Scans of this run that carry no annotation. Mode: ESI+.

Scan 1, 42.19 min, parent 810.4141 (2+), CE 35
| M/Z | abundance [%] |
| :-: | :-: |
| 666.4794 | 18 |
| 679.9172 | 29 |
| 680.5185 | 48 |
| 722.7275 | 16 |
| 736.4028 | 43 |
| 737.1247 | 100 |
| 788.5168 | 17 |
| 801.7907 | 28 |
| 802.5014 | 44 |
| 1065.4379 | 9 |
| 1066.5603 | 7 |
| 1164.4431 | 20 |
| 1165.5280 | 23 |
| 1222.4637 | 10 |

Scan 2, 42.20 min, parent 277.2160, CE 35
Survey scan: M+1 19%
| M/Z | abundance [%] |
| :-: | :-: |
| 93.0199 | 22 |
| 107.1422 | 20 |
| 120.9992 | 48 |
| 135.0920 | 100 |
| 149.1444 | 98 |
| 159.0648 | 17 |
| 161.1697 | 18 |
| 163.0813 | 42 |
| 195.0764 | 28 |
| 207.2238 | 19 |
| 221.2328 | 26 |
| 235.1956 | 19 |
| 241.2375 | 40 |
| 259.2230 | 52 |

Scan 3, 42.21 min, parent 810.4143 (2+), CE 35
| M/Z | abundance [%] |
| :-: | :-: |
| 666.1741 | 22 |
| 679.9056 | 45 |
| 680.5584 | 42 |
| 722.3832 | 12 |
| 723.1618 | 9 |
| 736.3993 | 100 |
| 737.1206 | 92 |
| 788.0892 | 22 |
| 793.6257 | 9 |
| 801.8303 | 14 |
| 1065.4496 | 13 |
| 1164.4443 | 29 |
| 1165.5192 | 18 |
| 1221.5034 | 12 |

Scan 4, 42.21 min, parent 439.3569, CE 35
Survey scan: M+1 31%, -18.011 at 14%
| M/Z | abundance [%] |
| :-: | :-: |
| 175.1060 | 9 |
| 193.1758 | 6 |
| 229.2124 | 13 |
| 245.2479 | 4 |
| 259.1823 | 9 |
| 285.1577 | 4 |
| 299.3253 | 5 |
| 345.2463 | 16 |
| 403.2835 | 20 |
| 421.2914 | 100 |
| 422.3878 | 14 |

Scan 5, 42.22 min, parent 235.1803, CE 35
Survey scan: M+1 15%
| M/Z | abundance [%] |
| :-: | :-: |
| 86.0411 | 100 |
| 87.0496 | 54 |
| 151.0743 | 5 |
| 166.0717 | 39 |

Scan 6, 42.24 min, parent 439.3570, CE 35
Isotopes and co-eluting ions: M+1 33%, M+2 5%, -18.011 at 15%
| M/Z | abundance [%] |
| :-: | :-: |
| 175.1520 | 10 |
| 193.1762 | 6 |
| 215.2226 | 6 |
| 229.2220 | 13 |
| 245.2362 | 4 |
| 259.2198 | 6 |
| 285.3579 | 4 |
| 299.3586 | 5 |
| 345.3097 | 17 |
| 403.3123 | 21 |
| 421.2766 | 100 |
| 422.3753 | 9 |

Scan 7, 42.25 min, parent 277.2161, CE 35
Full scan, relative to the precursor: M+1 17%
| M/Z | abundance [%] |
| :-: | :-: |
| 93.0704 | 19 |
| 107.0994 | 25 |
| 121.0501 | 42 |
| 135.0414 | 100 |
| 149.0566 | 100 |
| 161.1045 | 18 |
| 163.1472 | 45 |
| 181.1578 | 17 |
| 195.1574 | 22 |
| 221.1954 | 31 |
| 231.1654 | 18 |
| 235.1564 | 24 |
| 241.2137 | 49 |
| 259.2789 | 52 |

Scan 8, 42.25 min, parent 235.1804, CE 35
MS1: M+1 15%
| M/Z | abundance [%] |
| :-: | :-: |
| 86.0457 | 100 |
| 87.0931 | 55 |
| 151.0166 | 5 |
| 166.1633 | 35 |

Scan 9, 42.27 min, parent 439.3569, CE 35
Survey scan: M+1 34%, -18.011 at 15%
| M/Z | abundance [%] |
| :-: | :-: |
| 175.1247 | 8 |
| 193.1140 | 7 |
| 215.1824 | 5 |
| 229.2204 | 12 |
| 245.1865 | 5 |
| 259.2353 | 7 |
| 285.3065 | 4 |
| 299.2472 | 6 |
| 345.2975 | 16 |
| 403.3505 | 20 |
| 421.2672 | 100 |
| 422.2958 | 13 |

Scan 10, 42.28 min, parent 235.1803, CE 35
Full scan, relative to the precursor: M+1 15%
| M/Z | abundance [%] |
| :-: | :-: |
| 86.0615 | 100 |
| 87.0705 | 6 |

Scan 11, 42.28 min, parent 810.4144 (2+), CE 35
| M/Z | abundance [%] |
| :-: | :-: |
| 666.2224 | 21 |
| 679.8396 | 31 |
| 680.5429 | 69 |
| 722.7476 | 19 |
| 736.4437 | 63 |
| 737.1028 | 100 |
| 788.0541 | 12 |
| 788.7668 | 16 |
| 801.7648 | 34 |
| 802.5175 | 58 |
| 1066.4895 | 11 |
| 1164.5708 | 21 |
| 1165.4607 | 23 |
| 1221.5947 | 10 |

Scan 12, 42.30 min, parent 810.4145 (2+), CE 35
| M/Z | abundance [%] |
| :-: | :-: |
| 665.7809 | 11 |
| 666.4862 | 18 |
| 679.8738 | 49 |
| 680.5333 | 40 |
| 681.4259 | 9 |
| 722.6099 | 23 |
| 736.3066 | 100 |
| 737.1182 | 99 |
| 787.9888 | 21 |
| 801.7576 | 25 |
| 1065.4515 | 13 |
| 1164.4669 | 31 |
| 1165.5458 | 18 |
| 1221.5560 | 16 |

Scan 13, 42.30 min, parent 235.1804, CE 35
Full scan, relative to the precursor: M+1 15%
| M/Z | abundance [%] |
| :-: | :-: |
| 86.0750 | 100 |
| 87.1079 | 6 |

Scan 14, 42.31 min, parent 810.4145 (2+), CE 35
| M/Z | abundance [%] |
| :-: | :-: |
| 666.0677 | 11 |
| 679.8778 | 33 |
| 680.5385 | 29 |
| 722.6738 | 14 |
| 736.5889 | 100 |
| 737.5218 | 24 |
| 788.1201 | 18 |
| 793.1483 | 6 |
| 801.7889 | 25 |
| 802.5306 | 7 |
| 1065.4490 | 9 |
| 1164.4026 | 19 |
| 1165.5061 | 14 |
| 1221.4911 | 7 |

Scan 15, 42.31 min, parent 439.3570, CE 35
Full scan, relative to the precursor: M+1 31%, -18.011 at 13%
| M/Z | abundance [%] |
| :-: | :-: |
| 175.1395 | 6 |
| 193.1409 | 5 |
| 215.2455 | 5 |
| 229.2252 | 14 |
| 245.1891 | 4 |
| 255.2675 | 4 |
| 259.2697 | 7 |
| 285.2520 | 6 |
| 299.3269 | 6 |
| 345.3120 | 14 |
| 403.3050 | 22 |
| 421.3135 | 100 |

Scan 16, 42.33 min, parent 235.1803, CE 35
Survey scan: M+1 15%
| M/Z | abundance [%] |
| :-: | :-: |
| 86.0506 | 100 |
| 87.0576 | 6 |

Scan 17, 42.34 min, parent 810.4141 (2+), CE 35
| M/Z | abundance [%] |
| :-: | :-: |
| 666.4820 | 7 |
| 680.0991 | 51 |
| 681.1402 | 9 |
| 722.6810 | 13 |
| 736.5845 | 100 |
| 737.4302 | 20 |
| 787.8293 | 9 |
| 788.5627 | 13 |
| 801.8287 | 30 |
| 802.6951 | 9 |
| 1065.4323 | 9 |
| 1164.3994 | 21 |
| 1165.4816 | 14 |
| 1221.5474 | 7 |

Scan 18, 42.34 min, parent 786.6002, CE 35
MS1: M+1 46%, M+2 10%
| M/Z | abundance [%] |
| :-: | :-: |
| 347.2505 | 9 |
| 502.3721 | 80 |
| 506.5956 | 54 |
| 520.4830 | 12 |
| 524.5240 | 100 |
| 549.6093 | 16 |
| 603.7415 | 35 |
| 625.3029 | 35 |
| 630.0249 | 16 |
| 649.3238 | 11 |
| 701.7496 | 15 |
| 712.9206 | 11 |
| 740.6481 | 14 |
| 770.0263 | 11 |

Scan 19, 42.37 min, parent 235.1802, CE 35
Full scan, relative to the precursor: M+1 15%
| M/Z | abundance [%] |
| :-: | :-: |
| 86.0447 | 100 |
| 87.0537 | 6 |

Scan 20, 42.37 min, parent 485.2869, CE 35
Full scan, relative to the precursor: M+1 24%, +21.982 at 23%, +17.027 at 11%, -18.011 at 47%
| M/Z | abundance [%] |
| :-: | :-: |
| 313.2838 | 100 |
| 449.2878 | 37 |
| 466.3940 | 20 |
| 467.0251 | 84 |

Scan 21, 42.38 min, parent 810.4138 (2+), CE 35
| M/Z | abundance [%] |
| :-: | :-: |
| 665.9432 | 10 |
| 666.5973 | 15 |
| 679.8398 | 36 |
| 680.5555 | 50 |
| 722.7231 | 21 |
| 736.3677 | 61 |
| 737.0264 | 100 |
| 788.5458 | 19 |
| 801.8337 | 48 |
| 802.4945 | 27 |
| 1065.4680 | 12 |
| 1164.4474 | 27 |
| 1165.5049 | 20 |
| 1222.5112 | 10 |

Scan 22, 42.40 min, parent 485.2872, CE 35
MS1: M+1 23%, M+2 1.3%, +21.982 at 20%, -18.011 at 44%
| M/Z | abundance [%] |
| :-: | :-: |
| 313.2986 | 100 |
| 449.2856 | 38 |
| 465.2001 | 4 |
| 466.3170 | 18 |
| 467.0553 | 89 |

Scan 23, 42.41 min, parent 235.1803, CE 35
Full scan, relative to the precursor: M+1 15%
| M/Z | abundance [%] |
| :-: | :-: |
| 86.0705 | 100 |
| 87.0795 | 6 |

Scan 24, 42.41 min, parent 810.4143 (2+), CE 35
| M/Z | abundance [%] |
| :-: | :-: |
| 666.4833 | 17 |
| 680.1758 | 67 |
| 680.9678 | 19 |
| 723.0987 | 20 |
| 736.4206 | 42 |
| 737.0412 | 100 |
| 788.6026 | 14 |
| 801.8210 | 27 |
| 802.5043 | 53 |
| 1066.4391 | 10 |
| 1164.4492 | 17 |
| 1165.5101 | 25 |
| 1221.5769 | 8 |
| 1222.5187 | 11 |

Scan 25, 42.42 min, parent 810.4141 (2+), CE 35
| M/Z | abundance [%] |
| :-: | :-: |
| 665.8516 | 13 |
| 666.5390 | 12 |
| 680.0666 | 89 |
| 681.0790 | 17 |
| 722.3913 | 15 |
| 736.3870 | 100 |
| 737.1021 | 98 |
| 787.8149 | 15 |
| 788.5936 | 15 |
| 802.0693 | 17 |
| 1065.4375 | 13 |
| 1164.4728 | 30 |
| 1165.5403 | 19 |
| 1221.4873 | 12 |

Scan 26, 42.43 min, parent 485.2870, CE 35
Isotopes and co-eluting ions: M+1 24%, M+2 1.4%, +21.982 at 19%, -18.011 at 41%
| M/Z | abundance [%] |
| :-: | :-: |
| 313.2743 | 100 |
| 449.2312 | 33 |
| 465.7340 | 6 |
| 466.9334 | 89 |

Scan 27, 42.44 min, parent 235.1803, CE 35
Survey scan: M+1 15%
| M/Z | abundance [%] |
| :-: | :-: |
| 86.0316 | 100 |
| 87.0519 | 5 |

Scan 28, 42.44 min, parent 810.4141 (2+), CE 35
| M/Z | abundance [%] |
| :-: | :-: |
| 665.9070 | 10 |
| 666.5567 | 12 |
| 679.8442 | 38 |
| 680.5637 | 54 |
| 723.1244 | 15 |
| 736.3777 | 59 |
| 737.0279 | 100 |
| 788.1947 | 19 |
| 802.0161 | 84 |
| 1065.4570 | 12 |
| 1164.4382 | 25 |
| 1165.4326 | 20 |
| 1221.4523 | 9 |
| 1222.4998 | 10 |

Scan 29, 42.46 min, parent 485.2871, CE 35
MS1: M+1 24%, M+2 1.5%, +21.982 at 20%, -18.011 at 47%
| M/Z | abundance [%] |
| :-: | :-: |
| 313.2441 | 100 |
| 449.2892 | 33 |
| 465.8321 | 9 |
| 466.9855 | 87 |

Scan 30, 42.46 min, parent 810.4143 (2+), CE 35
| M/Z | abundance [%] |
| :-: | :-: |
| 666.0751 | 22 |
| 680.0364 | 81 |
| 681.0089 | 16 |
| 722.3668 | 13 |
| 723.1138 | 15 |
| 736.3635 | 100 |
| 737.0221 | 74 |
| 787.8266 | 15 |
| 788.5777 | 13 |
| 801.8054 | 24 |
| 1065.4868 | 13 |
| 1164.5239 | 34 |
| 1165.5715 | 16 |
| 1221.4510 | 11 |

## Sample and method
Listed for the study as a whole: Jatropha curcas, blank sample
Acquired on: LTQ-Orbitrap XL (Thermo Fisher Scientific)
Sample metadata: isolate: KDRI2022_SE15_JC0001; organism: Jatropha curcas; dev stage: stage 1 (female flower-buds); tissue: fruit
Project: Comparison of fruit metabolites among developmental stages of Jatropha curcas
